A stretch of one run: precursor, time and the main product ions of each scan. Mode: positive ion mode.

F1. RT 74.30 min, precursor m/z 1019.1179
| m/z | rel. int. |
|---|---|
| 605.626 | 938 |
| 607.720 | 104 |
| 633.685 | 89 |
| 689.708 | 121 |
| 691.888 | 125 |
| 717.767 | 999 |
| 719.794 | 656 |
| 745.811 | 210 |
| 1001.129 | 566 |
| 1002.064 | 136 |

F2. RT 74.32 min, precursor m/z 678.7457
| m/z | rel. int. |
|---|---|
| 272.283 | 955 |
| 272.901 | 72 |
| 300.323 | 999 |
| 300.936 | 62 |
| 310.364 | 150 |
| 338.397 | 111 |
| 340.420 | 92 |
| 356.430 | 196 |
| 660.855 | 170 |
| 661.645 | 198 |

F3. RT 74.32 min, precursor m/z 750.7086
| m/z | rel. int. |
|---|---|
| 103.143 | 192 |
| 109.100 | 264 |
| 184.072 | 999 |
| 185.076 | 325 |
| 202.016 | 186 |
| 376.282 | 210 |
| 387.289 | 911 |
| 551.058 | 182 |
| 659.774 | 202 |
| 671.230 | 189 |

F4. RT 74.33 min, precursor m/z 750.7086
| m/z | rel. int. |
|---|---|
| 364.370 | 439 |
| 369.436 | 139 |
| 387.435 | 190 |
| 390.384 | 344 |
| 392.343 | 188 |
| 609.564 | 123 |
| 690.635 | 103 |
| 704.873 | 96 |
| 732.671 | 999 |
| 733.859 | 390 |

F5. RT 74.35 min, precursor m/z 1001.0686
| m/z | rel. int. |
|---|---|
| 676.789 | 63 |
| 927.196 | 117 |
| 948.166 | 93 |
| 965.169 | 93 |
| 966.120 | 999 |
| 983.074 | 513 |
| 984.163 | 359 |

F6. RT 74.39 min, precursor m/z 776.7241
| m/z | rel. int. |
|---|---|
| 184.073 | 999 |
| 270.312 | 51 |
| 272.294 | 104 |
| 282.315 | 85 |
| 296.330 | 83 |
| 300.325 | 252 |
| 385.272 | 262 |
| 492.548 | 133 |
| 520.579 | 231 |
| 730.776 | 63 |

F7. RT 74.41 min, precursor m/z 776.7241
| m/z | rel. int. |
|---|---|
| 184.058 | 101 |
| 369.386 | 633 |
| 385.385 | 222 |
| 392.360 | 533 |
| 520.769 | 321 |
| 591.546 | 187 |
| 730.899 | 136 |
| 758.184 | 155 |
| 758.861 | 514 |
| 759.862 | 999 |

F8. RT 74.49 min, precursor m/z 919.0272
| m/z | rel. int. |
|---|---|
| 562.782 | 99 |
| 563.780 | 161 |
| 565.695 | 92 |
| 619.695 | 59 |
| 821.028 | 56 |
| 858.875 | 60 |
| 883.008 | 58 |
| 884.018 | 69 |
| 900.906 | 424 |
| 902.015 | 999 |

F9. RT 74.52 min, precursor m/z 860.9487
| m/z | rel. int. |
|---|---|
| 356.429 | 54 |
| 842.356 | 41 |
| 843.213 | 247 |
| 843.998 | 999 |

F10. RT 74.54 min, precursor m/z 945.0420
| m/z | rel. int. |
|---|---|
| 620.676 | 52 |
| 676.765 | 103 |
| 910.119 | 70 |
| 926.420 | 133 |
| 927.180 | 441 |
| 928.064 | 999 |

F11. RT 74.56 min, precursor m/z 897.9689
| m/z | rel. int. |
|---|---|
| 575.692 | 162 |
| 631.790 | 155 |
| 673.784 | 127 |
| 715.933 | 132 |
| 772.011 | 151 |
| 799.952 | 134 |
| 841.965 | 150 |
| 871.094 | 180 |
| 879.988 | 999 |
| 880.878 | 155 |

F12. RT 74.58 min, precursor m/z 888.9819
| m/z | rel. int. |
|---|---|
| 576.793 | 68 |
| 577.768 | 41 |
| 622.686 | 50 |
| 829.028 | 44 |
| 853.165 | 46 |
| 854.034 | 75 |
| 870.494 | 118 |
| 871.103 | 468 |
| 872.048 | 999 |

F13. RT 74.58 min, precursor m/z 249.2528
| m/z | rel. int. |
|---|---|
| 118.122 | 407 |
| 132.138 | 999 |

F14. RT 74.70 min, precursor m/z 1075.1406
| m/z | rel. int. |
|---|---|
| 775.989 | 101 |
| 997.989 | 344 |
| 1010.183 | 252 |
| 1014.956 | 91 |
| 1017.137 | 85 |
| 1022.325 | 84 |
| 1027.982 | 999 |
| 1040.249 | 207 |
| 1057.142 | 927 |
| 1058.164 | 400 |

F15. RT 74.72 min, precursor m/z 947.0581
| m/z | rel. int. |
|---|---|
| 356.396 | 33 |
| 886.988 | 36 |
| 928.271 | 57 |
| 929.172 | 194 |
| 930.098 | 543 |
| 947.046 | 999 |

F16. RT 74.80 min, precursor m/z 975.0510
| m/z | rel. int. |
|---|---|
| 940.052 | 46 |
| 957.012 | 83 |
| 958.150 | 999 |

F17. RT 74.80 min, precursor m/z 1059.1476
| m/z | rel. int. |
|---|---|
| 125.133 | 245 |
| 185.142 | 219 |
| 217.121 | 999 |
| 228.169 | 202 |
| 457.124 | 241 |
| 548.693 | 233 |
| 813.793 | 202 |
| 898.657 | 222 |
| 941.939 | 276 |
| 1041.070 | 412 |

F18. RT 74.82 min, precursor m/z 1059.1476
| m/z | rel. int. |
|---|---|
| 806.537 | 99 |
| 961.160 | 86 |
| 972.035 | 86 |
| 983.442 | 131 |
| 999.170 | 162 |
| 1006.296 | 120 |
| 1023.041 | 91 |
| 1024.234 | 467 |
| 1041.189 | 999 |
| 1042.314 | 862 |

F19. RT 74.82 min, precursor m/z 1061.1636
| m/z | rel. int. |
|---|---|
| 106.872 | 412 |
| 151.194 | 431 |
| 182.067 | 432 |
| 263.841 | 468 |
| 387.771 | 431 |
| 641.356 | 415 |
| 778.601 | 463 |
| 852.444 | 551 |
| 1005.914 | 999 |
| 1043.067 | 747 |

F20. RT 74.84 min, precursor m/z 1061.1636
| m/z | rel. int. |
|---|---|
| 1006.175 | 79 |
| 1025.258 | 78 |
| 1026.290 | 77 |
| 1043.269 | 999 |
| 1044.224 | 71 |

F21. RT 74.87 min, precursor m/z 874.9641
| m/z | rel. int. |
|---|---|
| 184.073 | 245 |
| 185.077 | 14 |
| 356.385 | 10 |
| 562.627 | 24 |
| 590.658 | 21 |
| 618.691 | 17 |
| 856.956 | 47 |
| 857.963 | 16 |
| 874.966 | 999 |

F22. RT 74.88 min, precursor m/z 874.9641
| m/z | rel. int. |
|---|---|
| 562.844 | 114 |
| 575.599 | 78 |
| 577.454 | 55 |
| 590.848 | 46 |
| 601.654 | 56 |
| 618.759 | 124 |
| 689.795 | 72 |
| 840.039 | 49 |
| 857.010 | 735 |
| 858.011 | 999 |

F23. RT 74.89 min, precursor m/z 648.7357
| m/z | rel. int. |
|---|---|
| 647.725 | 100 |
| 648.407 | 5 |
| 648.449 | 5 |
| 648.505 | 7 |
| 648.546 | 6 |
| 648.736 | 999 |
| 648.950 | 5 |
| 649.002 | 5 |

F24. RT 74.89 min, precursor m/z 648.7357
| m/z | rel. int. |
|---|---|
| 648.242 | 172 |
| 648.957 | 999 |

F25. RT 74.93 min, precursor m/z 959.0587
| m/z | rel. int. |
|---|---|
| 659.866 | 48 |
| 899.369 | 67 |
| 924.023 | 267 |
| 940.347 | 83 |
| 941.192 | 476 |
| 942.117 | 999 |

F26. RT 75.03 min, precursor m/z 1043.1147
| m/z | rel. int. |
|---|---|
| 687.801 | 159 |
| 715.724 | 90 |
| 718.849 | 69 |
| 969.267 | 108 |
| 990.307 | 107 |
| 1007.378 | 59 |
| 1008.195 | 999 |
| 1024.596 | 64 |
| 1025.269 | 515 |
| 1026.162 | 465 |

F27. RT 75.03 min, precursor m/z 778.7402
| m/z | rel. int. |
|---|---|
| 91.054 | 418 |
| 93.070 | 392 |
| 95.085 | 570 |
| 106.879 | 461 |
| 109.101 | 446 |
| 184.073 | 999 |
| 294.315 | 534 |
| 300.329 | 584 |
| 387.292 | 455 |
| 759.855 | 691 |

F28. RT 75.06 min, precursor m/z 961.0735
| m/z | rel. int. |
|---|---|
| 605.659 | 68 |
| 661.746 | 60 |
| 688.014 | 56 |
| 900.980 | 71 |
| 925.286 | 64 |
| 925.997 | 195 |
| 942.503 | 103 |
| 943.252 | 320 |
| 944.079 | 999 |
| 944.934 | 88 |

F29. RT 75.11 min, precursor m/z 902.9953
| m/z | rel. int. |
|---|---|
| 590.735 | 207 |
| 591.710 | 77 |
| 603.568 | 79 |
| 646.799 | 96 |
| 647.835 | 42 |
| 885.135 | 508 |
| 886.090 | 999 |

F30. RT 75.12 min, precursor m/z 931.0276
| m/z | rel. int. |
|---|---|
| 324.362 | 46 |
| 352.393 | 85 |
| 618.690 | 455 |
| 619.694 | 170 |
| 622.685 | 42 |
| 646.721 | 215 |
| 647.725 | 81 |
| 913.017 | 204 |
| 914.020 | 132 |
| 931.028 | 999 |

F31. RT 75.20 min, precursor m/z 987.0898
| m/z | rel. int. |
|---|---|
| 687.872 | 48 |
| 927.136 | 47 |
| 951.009 | 51 |
| 952.223 | 123 |
| 968.385 | 125 |
| 969.374 | 515 |
| 970.172 | 999 |

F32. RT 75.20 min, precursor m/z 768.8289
| m/z | rel. int. |
|---|---|
| 637.703 | 14 |
| 768.829 | 999 |

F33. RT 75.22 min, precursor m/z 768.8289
| m/z | rel. int. |
|---|---|
| 558.793 | 107 |
| 627.642 | 794 |
| 636.890 | 197 |
| 637.845 | 999 |
| 750.775 | 140 |
| 751.865 | 125 |

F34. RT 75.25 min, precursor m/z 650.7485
| m/z | rel. int. |
|---|---|
| 576.812 | 65 |
| 594.807 | 999 |

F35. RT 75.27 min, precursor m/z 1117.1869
| m/z | rel. int. |
|---|---|
| 612.815 | 100 |
| 625.453 | 114 |
| 700.764 | 105 |
| 823.853 | 229 |
| 1074.275 | 104 |
| 1081.391 | 201 |
| 1085.302 | 115 |
| 1099.266 | 999 |
| 1100.312 | 241 |
| 1108.708 | 173 |

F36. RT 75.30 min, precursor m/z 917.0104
| m/z | rel. int. |
|---|---|
| 880.965 | 46 |
| 881.853 | 76 |
| 899.147 | 365 |
| 900.097 | 999 |

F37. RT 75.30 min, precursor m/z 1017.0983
| m/z | rel. int. |
|---|---|
| 106.879 | 907 |
| 118.034 | 796 |
| 181.046 | 787 |
| 201.126 | 999 |
| 347.160 | 861 |
| 421.444 | 755 |
| 452.547 | 770 |
| 552.819 | 875 |
| 599.375 | 896 |
| 939.192 | 735 |

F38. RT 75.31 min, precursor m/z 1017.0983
| m/z | rel. int. |
|---|---|
| 999.350 | 157 |
| 1000.184 | 999 |

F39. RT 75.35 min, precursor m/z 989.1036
| m/z | rel. int. |
|---|---|
| 689.865 | 48 |
| 715.935 | 54 |
| 926.129 | 49 |
| 929.199 | 53 |
| 929.905 | 41 |
| 954.124 | 47 |
| 970.183 | 94 |
| 971.237 | 443 |
| 972.171 | 999 |

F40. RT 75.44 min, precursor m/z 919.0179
| m/z | rel. int. |
|---|---|
| 174.848 | 181 |
| 182.043 | 204 |
| 184.073 | 999 |
| 235.242 | 220 |
| 248.168 | 210 |
| 352.702 | 183 |
| 356.387 | 307 |
| 412.438 | 186 |
| 850.577 | 229 |
| 900.002 | 305 |

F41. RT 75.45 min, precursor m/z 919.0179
| m/z | rel. int. |
|---|---|
| 595.409 | 52 |
| 619.758 | 83 |
| 831.166 | 62 |
| 858.928 | 66 |
| 873.185 | 59 |
| 883.319 | 57 |
| 884.101 | 76 |
| 900.393 | 355 |
| 901.198 | 565 |
| 902.100 | 999 |

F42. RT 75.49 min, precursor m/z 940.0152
| m/z | rel. int. |
|---|---|
| 642.859 | 77 |
| 643.808 | 77 |
| 772.030 | 98 |
| 814.120 | 79 |
| 855.933 | 91 |
| 870.073 | 93 |
| 884.161 | 82 |
| 913.206 | 265 |
| 922.100 | 999 |
| 923.153 | 96 |

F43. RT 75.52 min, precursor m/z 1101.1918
| m/z | rel. int. |
|---|---|
| 715.937 | 82 |
| 801.920 | 107 |
| 827.870 | 103 |
| 919.136 | 78 |
| 1041.289 | 123 |
| 1043.090 | 77 |
| 1048.355 | 323 |
| 1066.266 | 410 |
| 1083.188 | 604 |
| 1084.287 | 999 |

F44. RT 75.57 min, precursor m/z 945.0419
| m/z | rel. int. |
|---|---|
| 926.413 | 61 |
| 927.201 | 205 |
| 928.079 | 999 |

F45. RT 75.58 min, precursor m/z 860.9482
| m/z | rel. int. |
|---|---|
| 282.315 | 29 |
| 296.330 | 68 |
| 300.325 | 281 |
| 328.357 | 23 |
| 338.377 | 19 |
| 352.393 | 35 |
| 356.388 | 156 |
| 842.939 | 46 |
| 860.950 | 999 |

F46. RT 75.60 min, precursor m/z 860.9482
| m/z | rel. int. |
|---|---|
| 282.290 | 53 |
| 296.324 | 109 |
| 300.297 | 791 |
| 338.395 | 59 |
| 352.415 | 99 |
| 356.407 | 654 |
| 357.341 | 48 |
| 843.078 | 999 |
| 844.063 | 358 |

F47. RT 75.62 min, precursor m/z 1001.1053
| m/z | rel. int. |
|---|---|
| 676.896 | 58 |
| 903.165 | 76 |
| 941.029 | 83 |
| 943.151 | 53 |
| 948.210 | 59 |
| 966.182 | 175 |
| 967.358 | 73 |
| 982.568 | 82 |
| 983.227 | 624 |
| 984.281 | 999 |

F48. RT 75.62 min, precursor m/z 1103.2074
| m/z | rel. int. |
|---|---|
| 165.209 | 425 |
| 249.030 | 424 |
| 341.321 | 492 |
| 359.162 | 416 |
| 577.962 | 436 |
| 661.312 | 469 |
| 882.791 | 441 |
| 919.582 | 461 |
| 983.973 | 451 |
| 1085.148 | 999 |

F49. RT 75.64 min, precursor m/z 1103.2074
| m/z | rel. int. |
|---|---|
| 777.293 | 156 |
| 920.307 | 377 |
| 1043.024 | 266 |
| 1044.260 | 183 |
| 1045.318 | 149 |
| 1057.330 | 181 |
| 1058.263 | 153 |
| 1071.398 | 195 |
| 1085.345 | 999 |
| 1086.330 | 288 |

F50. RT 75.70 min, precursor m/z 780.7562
| m/z | rel. int. |
|---|---|
| 146.981 | 176 |
| 184.073 | 999 |
| 215.108 | 89 |
| 255.230 | 96 |
| 265.241 | 91 |
| 278.971 | 91 |
| 389.305 | 258 |
| 529.319 | 85 |
| 587.629 | 94 |
| 735.406 | 106 |

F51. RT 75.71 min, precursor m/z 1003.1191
| m/z | rel. int. |
|---|---|
| 105.045 | 157 |
| 110.954 | 163 |
| 179.014 | 174 |
| 184.073 | 999 |
| 255.128 | 174 |
| 309.100 | 187 |
| 396.131 | 164 |
| 512.657 | 183 |
| 692.584 | 164 |
| 773.768 | 171 |

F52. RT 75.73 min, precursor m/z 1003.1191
| m/z | rel. int. |
|---|---|
| 372.390 | 113 |
| 675.708 | 115 |
| 701.712 | 98 |
| 942.926 | 106 |
| 943.990 | 204 |
| 964.809 | 134 |
| 967.210 | 290 |
| 968.207 | 207 |
| 985.178 | 914 |
| 986.076 | 999 |

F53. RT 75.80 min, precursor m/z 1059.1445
| m/z | rel. int. |
|---|---|
| 108.136 | 206 |
| 112.844 | 219 |
| 201.127 | 999 |
| 272.227 | 297 |
| 274.991 | 213 |
| 423.723 | 287 |
| 716.657 | 216 |
| 873.162 | 225 |
| 892.285 | 261 |
| 1041.078 | 341 |

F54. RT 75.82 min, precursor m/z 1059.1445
| m/z | rel. int. |
|---|---|
| 1041.160 | 91 |
| 1042.268 | 999 |

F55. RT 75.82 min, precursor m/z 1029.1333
| m/z | rel. int. |
|---|---|
| 95.085 | 56 |
| 161.097 | 54 |
| 184.072 | 189 |
| 201.854 | 56 |
| 283.264 | 50 |
| 414.075 | 51 |
| 772.426 | 59 |
| 835.693 | 58 |
| 868.279 | 57 |
| 1029.127 | 999 |

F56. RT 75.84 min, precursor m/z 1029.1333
| m/z | rel. int. |
|---|---|
| 717.066 | 67 |
| 812.923 | 68 |
| 941.560 | 73 |
| 969.168 | 159 |
| 970.240 | 108 |
| 993.434 | 109 |
| 994.294 | 135 |
| 999.116 | 77 |
| 1011.252 | 622 |
| 1012.219 | 999 |

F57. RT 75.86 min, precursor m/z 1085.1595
| m/z | rel. int. |
|---|---|
| 123.117 | 940 |
| 137.130 | 831 |
| 174.161 | 768 |
| 263.111 | 765 |
| 288.901 | 856 |
| 306.372 | 787 |
| 351.961 | 886 |
| 787.780 | 814 |
| 987.007 | 933 |
| 1067.172 | 999 |

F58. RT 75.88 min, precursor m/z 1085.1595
| m/z | rel. int. |
|---|---|
| 1011.335 | 59 |
| 1032.248 | 143 |
| 1049.550 | 116 |
| 1050.293 | 999 |
| 1066.692 | 53 |
| 1067.371 | 399 |
| 1068.260 | 489 |

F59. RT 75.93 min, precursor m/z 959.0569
| m/z | rel. int. |
|---|---|
| 646.834 | 420 |
| 647.844 | 190 |
| 941.226 | 704 |
| 942.195 | 999 |

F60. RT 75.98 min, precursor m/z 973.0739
| m/z | rel. int. |
|---|---|
| 913.390 | 62 |
| 914.580 | 45 |
| 938.198 | 64 |
| 954.519 | 61 |
| 955.172 | 343 |
| 956.132 | 999 |

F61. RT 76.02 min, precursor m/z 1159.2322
| m/z | rel. int. |
|---|---|
| 838.904 | 139 |
| 1061.385 | 182 |
| 1066.389 | 136 |
| 1101.166 | 165 |
| 1103.460 | 175 |
| 1114.409 | 179 |
| 1123.776 | 182 |
| 1127.405 | 235 |
| 1141.270 | 999 |
| 1142.096 | 273 |

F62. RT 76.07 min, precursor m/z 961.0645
| m/z | rel. int. |
|---|---|
| 646.876 | 167 |
| 647.832 | 402 |
| 648.933 | 231 |
| 926.004 | 332 |
| 942.262 | 999 |
| 943.392 | 941 |
| 944.147 | 867 |

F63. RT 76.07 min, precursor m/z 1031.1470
| m/z | rel. int. |
|---|---|
| 125.948 | 330 |
| 184.073 | 580 |
| 442.394 | 282 |
| 556.626 | 292 |
| 614.651 | 274 |
| 616.780 | 324 |
| 653.523 | 284 |
| 682.601 | 281 |
| 859.690 | 294 |
| 1013.054 | 999 |

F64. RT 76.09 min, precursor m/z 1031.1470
| m/z | rel. int. |
|---|---|
| 763.890 | 12 |
| 933.228 | 11 |
| 971.816 | 20 |
| 987.149 | 14 |
| 989.257 | 12 |
| 1001.194 | 10 |
| 1012.484 | 27 |
| 1013.310 | 195 |
| 1014.253 | 201 |
| 1031.135 | 999 |

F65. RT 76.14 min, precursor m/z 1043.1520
| m/z | rel. int. |
|---|---|
| 687.685 | 276 |
| 715.814 | 136 |
| 945.426 | 146 |
| 982.951 | 144 |
| 985.146 | 124 |
| 1007.408 | 205 |
| 1008.240 | 333 |
| 1013.404 | 103 |
| 1025.145 | 999 |
| 1026.271 | 929 |

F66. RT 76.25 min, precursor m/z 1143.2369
| m/z | rel. int. |
|---|---|
| 818.556 | 112 |
| 945.547 | 161 |
| 1067.198 | 147 |
| 1071.089 | 109 |
| 1083.168 | 121 |
| 1084.140 | 114 |
| 1087.175 | 110 |
| 1111.225 | 113 |
| 1125.475 | 999 |
| 1126.323 | 180 |

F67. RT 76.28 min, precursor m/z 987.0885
| m/z | rel. int. |
|---|---|
| 968.462 | 55 |
| 969.450 | 312 |
| 970.191 | 999 |

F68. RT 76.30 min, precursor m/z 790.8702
| m/z | rel. int. |
|---|---|
| 184.073 | 217 |
| 300.325 | 999 |
| 338.377 | 170 |
| 790.876 | 186 |

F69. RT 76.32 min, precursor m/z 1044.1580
| m/z | rel. int. |
|---|---|
| 96.929 | 660 |
| 97.022 | 615 |
| 184.073 | 871 |
| 231.075 | 607 |
| 303.000 | 803 |
| 320.232 | 646 |
| 353.904 | 630 |
| 695.890 | 689 |
| 773.115 | 780 |
| 1027.061 | 999 |

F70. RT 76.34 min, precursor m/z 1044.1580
| m/z | rel. int. |
|---|---|
| 386.129 | 117 |
| 515.590 | 86 |
| 648.866 | 85 |
| 721.154 | 90 |
| 947.202 | 286 |
| 957.291 | 87 |
| 985.626 | 131 |
| 1010.258 | 217 |
| 1027.131 | 908 |
| 1028.118 | 999 |

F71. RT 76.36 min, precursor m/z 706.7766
| m/z | rel. int. |
|---|---|
| 282.328 | 370 |
| 300.344 | 99 |
| 338.398 | 621 |
| 352.395 | 94 |
| 538.696 | 110 |
| 548.706 | 197 |
| 576.742 | 999 |
| 577.756 | 111 |
| 578.752 | 232 |
| 594.758 | 237 |

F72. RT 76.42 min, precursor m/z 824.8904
| m/z | rel. int. |
|---|---|
| 823.880 | 293 |
| 824.421 | 6 |
| 824.491 | 6 |
| 824.563 | 7 |
| 824.635 | 7 |
| 824.890 | 999 |
| 825.135 | 6 |
| 825.209 | 9 |
| 825.278 | 7 |
| 825.352 | 8 |

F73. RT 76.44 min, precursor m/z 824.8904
| m/z | rel. int. |
|---|---|
| 551.589 | 999 |

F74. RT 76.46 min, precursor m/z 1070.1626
| m/z | rel. int. |
|---|---|
| 106.879 | 196 |
| 129.828 | 143 |
| 184.072 | 185 |
| 299.825 | 163 |
| 307.381 | 144 |
| 311.721 | 169 |
| 394.718 | 145 |
| 865.438 | 155 |
| 1013.047 | 173 |
| 1070.175 | 999 |

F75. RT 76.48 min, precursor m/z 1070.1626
| m/z | rel. int. |
|---|---|
| 633.788 | 71 |
| 715.930 | 82 |
| 804.391 | 75 |
| 1011.146 | 97 |
| 1035.352 | 108 |
| 1036.533 | 96 |
| 1039.781 | 72 |
| 1041.395 | 76 |
| 1053.293 | 704 |
| 1054.212 | 999 |

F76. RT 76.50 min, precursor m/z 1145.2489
| m/z | rel. int. |
|---|---|
| 300.309 | 219 |
| 751.815 | 314 |
| 778.940 | 232 |
| 835.873 | 253 |
| 892.659 | 379 |
| 1047.377 | 374 |
| 1073.325 | 350 |
| 1086.416 | 232 |
| 1127.396 | 999 |
| 1128.565 | 685 |

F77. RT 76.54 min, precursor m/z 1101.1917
| m/z | rel. int. |
|---|---|
| 102.099 | 76 |
| 167.024 | 62 |
| 167.031 | 69 |
| 201.127 | 253 |
| 282.316 | 77 |
| 291.002 | 106 |
| 324.393 | 75 |
| 1101.184 | 999 |

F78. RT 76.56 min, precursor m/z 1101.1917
| m/z | rel. int. |
|---|---|
| 1083.292 | 53 |
| 1084.349 | 999 |

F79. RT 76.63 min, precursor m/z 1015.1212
| m/z | rel. int. |
|---|---|
| 566.704 | 63 |
| 659.851 | 85 |
| 687.675 | 63 |
| 771.831 | 59 |
| 955.068 | 56 |
| 955.843 | 59 |
| 979.165 | 88 |
| 980.345 | 168 |
| 997.230 | 657 |
| 998.239 | 999 |

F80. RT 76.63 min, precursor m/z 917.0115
| m/z | rel. int. |
|---|---|
| 282.314 | 69 |
| 296.330 | 153 |
| 300.325 | 522 |
| 328.356 | 51 |
| 338.377 | 163 |
| 352.392 | 296 |
| 356.388 | 999 |
| 899.001 | 158 |
| 917.014 | 669 |

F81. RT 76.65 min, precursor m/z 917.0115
| m/z | rel. int. |
|---|---|
| 300.334 | 397 |
| 356.438 | 999 |
| 357.442 | 172 |
| 899.149 | 944 |
| 900.174 | 669 |

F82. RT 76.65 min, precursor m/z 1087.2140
| m/z | rel. int. |
|---|---|
| 90.963 | 713 |
| 166.961 | 702 |
| 184.072 | 849 |
| 258.301 | 768 |
| 355.152 | 789 |
| 426.123 | 818 |
| 558.686 | 740 |
| 683.473 | 658 |
| 685.557 | 902 |
| 1069.079 | 999 |

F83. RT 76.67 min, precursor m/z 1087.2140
| m/z | rel. int. |
|---|---|
| 602.853 | 64 |
| 891.654 | 70 |
| 904.983 | 165 |
| 1027.935 | 145 |
| 1051.358 | 123 |
| 1052.289 | 149 |
| 1059.265 | 68 |
| 1069.311 | 596 |
| 1070.338 | 999 |
| 1071.446 | 69 |

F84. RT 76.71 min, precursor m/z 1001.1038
| m/z | rel. int. |
|---|---|
| 752.042 | 55 |
| 940.401 | 150 |
| 941.132 | 79 |
| 955.307 | 77 |
| 957.088 | 76 |
| 965.263 | 58 |
| 966.196 | 63 |
| 983.160 | 648 |
| 984.197 | 999 |
| 985.247 | 56 |

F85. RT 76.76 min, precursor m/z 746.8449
| m/z | rel. int. |
|---|---|
| 184.073 | 10 |
| 746.845 | 999 |

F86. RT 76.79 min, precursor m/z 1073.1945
| m/z | rel. int. |
|---|---|
| 106.879 | 764 |
| 430.071 | 535 |
| 543.149 | 594 |
| 570.584 | 535 |
| 628.353 | 512 |
| 671.492 | 586 |
| 674.718 | 566 |
| 734.833 | 638 |
| 757.964 | 590 |
| 1055.086 | 999 |

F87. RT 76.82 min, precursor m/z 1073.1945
| m/z | rel. int. |
|---|---|
| 922.727 | 77 |
| 949.104 | 106 |
| 976.149 | 90 |
| 1011.186 | 75 |
| 1013.513 | 81 |
| 1014.939 | 108 |
| 1015.871 | 73 |
| 1041.505 | 87 |
| 1055.104 | 754 |
| 1056.253 | 999 |

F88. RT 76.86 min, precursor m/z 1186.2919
| m/z | rel. int. |
|---|---|
| 826.999 | 151 |
| 839.398 | 199 |
| 1091.135 | 225 |
| 1115.362 | 258 |
| 1132.303 | 246 |
| 1143.164 | 281 |
| 1149.486 | 147 |
| 1152.063 | 234 |
| 1169.409 | 999 |
| 1170.568 | 432 |

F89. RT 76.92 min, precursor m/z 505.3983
| m/z | rel. int. |
|---|---|
| 281.084 | 68 |
| 283.169 | 82 |
| 417.118 | 140 |
| 445.309 | 161 |
| 447.228 | 126 |
| 469.395 | 60 |
| 487.398 | 999 |
| 488.407 | 243 |
| 489.142 | 58 |
| 497.024 | 152 |

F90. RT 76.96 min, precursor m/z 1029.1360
| m/z | rel. int. |
|---|---|
| 968.984 | 49 |
| 998.976 | 48 |
| 1011.053 | 380 |
| 1012.230 | 999 |
| 1013.073 | 45 |

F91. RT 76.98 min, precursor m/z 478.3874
| m/z | rel. int. |
|---|---|
| 151.140 | 52 |
| 418.303 | 146 |
| 419.377 | 78 |
| 420.274 | 225 |
| 421.711 | 67 |
| 436.499 | 96 |
| 443.318 | 61 |
| 460.311 | 999 |
| 461.340 | 638 |
| 469.457 | 55 |

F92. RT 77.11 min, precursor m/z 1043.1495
| m/z | rel. int. |
|---|---|
| 791.599 | 87 |
| 875.538 | 73 |
| 981.108 | 70 |
| 983.151 | 262 |
| 999.030 | 80 |
| 1008.093 | 185 |
| 1013.610 | 86 |
| 1025.193 | 933 |
| 1026.295 | 999 |
| 1034.460 | 96 |

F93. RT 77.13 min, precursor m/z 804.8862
| m/z | rel. int. |
|---|---|
| 184.073 | 999 |
| 296.331 | 63 |
| 300.325 | 205 |
| 356.387 | 137 |

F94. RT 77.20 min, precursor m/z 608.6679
| m/z | rel. int. |
|---|---|
| 296.375 | 187 |
| 352.466 | 255 |
| 590.802 | 999 |
| 591.823 | 316 |

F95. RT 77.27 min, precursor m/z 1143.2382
| m/z | rel. int. |
|---|---|
| 808.858 | 112 |
| 821.032 | 103 |
| 835.026 | 77 |
| 872.194 | 76 |
| 891.651 | 114 |
| 1017.694 | 82 |
| 1082.341 | 89 |
| 1083.213 | 261 |
| 1125.314 | 649 |
| 1126.403 | 999 |

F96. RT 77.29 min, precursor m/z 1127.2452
| m/z | rel. int. |
|---|---|
| 741.050 | 146 |
| 746.842 | 140 |
| 1067.450 | 108 |
| 1069.727 | 132 |
| 1083.218 | 254 |
| 1091.360 | 217 |
| 1095.398 | 109 |
| 1109.445 | 999 |
| 1110.423 | 393 |
| 1118.666 | 217 |

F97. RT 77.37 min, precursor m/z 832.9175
| m/z | rel. int. |
|---|---|
| 184.073 | 999 |
| 300.325 | 228 |
| 328.357 | 53 |
| 338.377 | 523 |
| 832.922 | 658 |

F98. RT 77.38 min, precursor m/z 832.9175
| m/z | rel. int. |
|---|---|
| 184.073 | 48 |
| 300.275 | 999 |
| 300.880 | 102 |
| 338.353 | 136 |
| 355.073 | 75 |
| 356.244 | 107 |
| 744.958 | 66 |
| 773.591 | 52 |
| 814.991 | 125 |
| 815.913 | 84 |

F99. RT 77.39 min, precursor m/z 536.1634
| m/z | rel. int. |
|---|---|
| 149.044 | 558 |
| 167.055 | 143 |
| 221.084 | 112 |
| 223.063 | 103 |
| 281.050 | 669 |
| 299.061 | 999 |
| 341.017 | 89 |
| 344.975 | 252 |
| 359.027 | 161 |
| 415.035 | 374 |

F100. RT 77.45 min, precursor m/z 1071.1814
| m/z | rel. int. |
|---|---|
| 715.797 | 44 |
| 1011.256 | 47 |
| 1053.282 | 280 |
| 1054.230 | 999 |

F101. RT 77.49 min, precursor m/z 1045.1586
| m/z | rel. int. |
|---|---|
| 144.865 | 580 |
| 184.073 | 999 |
| 282.064 | 472 |
| 381.368 | 609 |
| 451.837 | 562 |
| 693.931 | 602 |
| 933.170 | 545 |

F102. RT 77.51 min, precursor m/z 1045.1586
| m/z | rel. int. |
|---|---|
| 479.555 | 136 |
| 574.819 | 119 |
| 710.771 | 128 |
| 820.918 | 184 |
| 932.934 | 120 |
| 985.419 | 274 |
| 986.643 | 151 |
| 990.790 | 136 |
| 1027.435 | 718 |
| 1028.177 | 999 |

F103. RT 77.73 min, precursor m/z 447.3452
| m/z | rel. int. |
|---|---|
| 85.054 | 203 |
| 99.100 | 172 |
| 141.096 | 729 |
| 149.063 | 63 |
| 289.087 | 999 |
| 307.167 | 323 |
| 431.139 | 54 |

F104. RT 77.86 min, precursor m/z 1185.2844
| m/z | rel. int. |
|---|---|
| 660.517 | 41 |
| 873.037 | 48 |
| 929.010 | 45 |
| 1045.562 | 55 |
| 1105.897 | 77 |
| 1167.279 | 200 |
| 1168.424 | 999 |

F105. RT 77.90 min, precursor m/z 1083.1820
| m/z | rel. int. |
|---|---|
| 799.999 | 102 |
| 813.912 | 106 |
| 831.723 | 132 |
| 1023.099 | 91 |
| 1025.281 | 162 |
| 1047.360 | 154 |
| 1048.365 | 233 |
| 1053.427 | 91 |
| 1065.164 | 999 |
| 1066.187 | 941 |

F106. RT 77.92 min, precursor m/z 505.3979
| m/z | rel. int. |
|---|---|
| 281.148 | 116 |
| 283.017 | 106 |
| 417.283 | 146 |
| 445.489 | 174 |
| 447.312 | 158 |
| 470.297 | 59 |
| 487.453 | 999 |
| 488.406 | 191 |
| 489.173 | 106 |
| 497.377 | 86 |

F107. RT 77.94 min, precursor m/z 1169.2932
| m/z | rel. int. |
|---|---|
| 845.819 | 22 |
| 976.950 | 18 |
| 1109.618 | 50 |
| 1111.396 | 18 |
| 1123.442 | 22 |
| 1126.427 | 28 |
| 1133.709 | 28 |
| 1151.433 | 123 |
| 1152.250 | 65 |
| 1169.301 | 999 |

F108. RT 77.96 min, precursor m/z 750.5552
| m/z | rel. int. |
|---|---|
| 361.342 | 85 |
| 364.320 | 246 |
| 387.249 | 147 |
| 390.404 | 180 |
| 392.394 | 121 |
| 594.875 | 98 |
| 595.751 | 681 |
| 596.747 | 999 |
| 609.573 | 80 |
| 732.732 | 199 |

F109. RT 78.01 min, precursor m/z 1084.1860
| m/z | rel. int. |
|---|---|
| 831.415 | 81 |
| 997.174 | 72 |
| 1000.853 | 106 |
| 1025.270 | 254 |
| 1026.106 | 174 |
| 1050.335 | 81 |
| 1054.395 | 81 |
| 1057.614 | 92 |
| 1067.285 | 674 |
| 1068.393 | 999 |

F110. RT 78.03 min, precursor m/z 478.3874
| m/z | rel. int. |
|---|---|
| 390.294 | 95 |
| 418.470 | 146 |
| 419.445 | 156 |
| 420.336 | 182 |
| 421.119 | 189 |
| 433.432 | 164 |
| 443.421 | 214 |
| 459.559 | 154 |
| 460.505 | 999 |
| 461.339 | 848 |

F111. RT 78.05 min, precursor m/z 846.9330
| m/z | rel. int. |
|---|---|
| 125.000 | 41 |
| 184.073 | 999 |
| 296.330 | 62 |
| 356.388 | 226 |
| 534.596 | 150 |
| 590.658 | 306 |
| 828.924 | 130 |
| 846.937 | 907 |

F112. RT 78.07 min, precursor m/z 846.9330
| m/z | rel. int. |
|---|---|
| 356.360 | 999 |
| 357.004 | 40 |
| 828.946 | 66 |
| 829.958 | 92 |

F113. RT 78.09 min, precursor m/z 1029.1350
| m/z | rel. int. |
|---|---|
| 717.856 | 50 |
| 731.580 | 51 |
| 804.936 | 63 |
| 970.124 | 125 |
| 971.421 | 55 |
| 985.084 | 65 |
| 993.038 | 88 |
| 999.002 | 97 |
| 1011.224 | 525 |
| 1012.310 | 999 |

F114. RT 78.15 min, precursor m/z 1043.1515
| m/z | rel. int. |
|---|---|
| 464.524 | 90 |
| 675.959 | 69 |
| 902.222 | 91 |
| 954.213 | 82 |
| 983.638 | 274 |
| 984.371 | 64 |
| 1000.376 | 81 |
| 1001.295 | 100 |
| 1025.101 | 503 |
| 1026.244 | 999 |

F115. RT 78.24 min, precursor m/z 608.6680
| m/z | rel. int. |
|---|---|
| 590.837 | 999 |
| 591.813 | 334 |

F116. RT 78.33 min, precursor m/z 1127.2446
| m/z | rel. int. |
|---|---|
| 614.845 | 121 |
| 994.218 | 149 |
| 1066.942 | 124 |
| 1091.491 | 221 |
| 1092.252 | 151 |
| 1095.283 | 132 |
| 1097.535 | 157 |
| 1104.320 | 338 |
| 1109.418 | 792 |
| 1110.342 | 999 |

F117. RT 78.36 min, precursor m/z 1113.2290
| m/z | rel. int. |
|---|---|
| 553.763 | 17 |
| 656.666 | 20 |
| 674.955 | 17 |
| 885.730 | 21 |
| 973.219 | 19 |
| 1054.270 | 39 |
| 1078.025 | 34 |
| 1095.426 | 105 |
| 1096.205 | 80 |
| 1113.226 | 999 |

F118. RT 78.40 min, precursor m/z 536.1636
| m/z | rel. int. |
|---|---|
| 149.044 | 441 |
| 167.055 | 110 |
| 221.084 | 107 |
| 223.063 | 99 |
| 281.050 | 659 |
| 299.061 | 999 |
| 344.975 | 130 |
| 359.027 | 154 |
| 415.035 | 575 |
| 476.869 | 162 |

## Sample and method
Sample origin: Homo sapiens
MS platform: LTQ Orbitrap Velos
Time: 24 h
Method: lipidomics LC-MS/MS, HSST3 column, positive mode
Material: primary lung fibroblasts
Treatment: mock infection (control)
Dataset: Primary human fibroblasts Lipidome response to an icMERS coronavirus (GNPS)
